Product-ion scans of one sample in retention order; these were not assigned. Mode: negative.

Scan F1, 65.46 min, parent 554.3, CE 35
1. 494.4 -- 100

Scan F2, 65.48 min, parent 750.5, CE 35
1. 690.5 -- 100
2. 689.8 -- 49

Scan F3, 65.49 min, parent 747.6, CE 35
1. 688.6 -- 100
2. 687.6 -- 26

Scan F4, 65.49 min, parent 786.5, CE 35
1. 699.5 -- 100
2. 419.3 -- 10
3. 417.3 -- 6
4. 283.3 -- 5

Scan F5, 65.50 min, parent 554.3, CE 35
1. 494.3 -- 100

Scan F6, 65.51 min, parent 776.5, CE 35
1. 716.4 -- 100

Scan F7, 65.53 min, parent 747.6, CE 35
1. 688.6 -- 100
2. 687.6 -- 38

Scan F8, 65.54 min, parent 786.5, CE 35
1. 699.5 -- 100
2. 419.3 -- 12
3. 283.4 -- 7
4. 417.4 -- 7
5. 279.3 -- 4

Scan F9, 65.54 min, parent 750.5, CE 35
1. 691.5 -- 100
2. 690.4 -- 19

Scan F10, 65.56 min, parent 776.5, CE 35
1. 716.5 -- 100

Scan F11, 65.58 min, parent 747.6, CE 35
1. 688.6 -- 100
2. 687.8 -- 27

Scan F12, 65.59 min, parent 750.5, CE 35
1. 691.5 -- 100
2. 690.6 -- 40

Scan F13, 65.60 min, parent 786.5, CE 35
1. 699.5 -- 100
2. 700.5 -- 96
3. 419.3 -- 13
4. 420.3 -- 10
5. 417.3 -- 9
6. 415.3 -- 6
7. 418.4 -- 6
8. 741.4 -- 5
9. 283.4 -- 5
10. 281.3 -- 5

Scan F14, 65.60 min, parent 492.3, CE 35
1. 295.3 -- 100
2. 456.2 -- 98
3. 454.2 -- 40
4. 277.3 -- 14
5. 457.2 -- 12
6. 455.1 -- 7
7. 171.2 -- 6

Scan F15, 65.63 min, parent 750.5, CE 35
1. 691.5 -- 100
2. 690.6 -- 29

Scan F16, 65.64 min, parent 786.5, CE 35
1. 699.5 -- 100
2. 700.5 -- 73
3. 419.3 -- 11
4. 417.4 -- 7
5. 420.3 -- 7
6. 741.4 -- 6
7. 283.4 -- 6
8. 418.5 -- 5
9. 416.8 -- 5
10. 281.4 -- 4
11. 415.2 -- 4

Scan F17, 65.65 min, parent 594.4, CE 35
1. 534.4 -- 100
2. 548.3 -- 5

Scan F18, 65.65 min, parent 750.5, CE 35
1. 692.5 -- 100
2. 691.7 -- 30
3. 690.4 -- 7

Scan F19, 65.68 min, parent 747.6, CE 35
1. 689.6 -- 100
2. 688.6 -- 14

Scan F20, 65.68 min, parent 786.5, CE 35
1. 699.4 -- 100
2. 700.4 -- 62
3. 419.2 -- 14
4. 417.3 -- 9
5. 283.4 -- 8
6. 741.4 -- 7
7. 420.3 -- 6
8. 437.4 -- 5
9. 284.3 -- 4

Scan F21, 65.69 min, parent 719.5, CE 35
1. 659.6 -- 100

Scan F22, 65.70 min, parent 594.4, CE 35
1. 534.5 -- 100
2. 548.5 -- 7

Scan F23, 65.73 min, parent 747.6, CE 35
1. 689.5 -- 100

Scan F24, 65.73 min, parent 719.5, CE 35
1. 659.7 -- 100

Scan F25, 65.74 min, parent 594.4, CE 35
1. 534.4 -- 100
2. 548.5 -- 10

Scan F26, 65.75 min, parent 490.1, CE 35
1. 454.3 -- 100

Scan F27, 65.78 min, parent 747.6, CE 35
1. 687.6 -- 100

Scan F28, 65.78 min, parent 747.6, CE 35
1. 689.6 -- 100
2. 688.8 -- 30
3. 687.5 -- 4

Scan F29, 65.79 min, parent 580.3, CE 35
1. 520.4 -- 100

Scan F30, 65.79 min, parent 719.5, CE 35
1. 659.5 -- 100

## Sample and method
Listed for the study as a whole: food metagenome, blank sample
Acquired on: LTQ-FT (Thermo Fisher Scientific)
Run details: organism: food metagenome; food: Bread
Project: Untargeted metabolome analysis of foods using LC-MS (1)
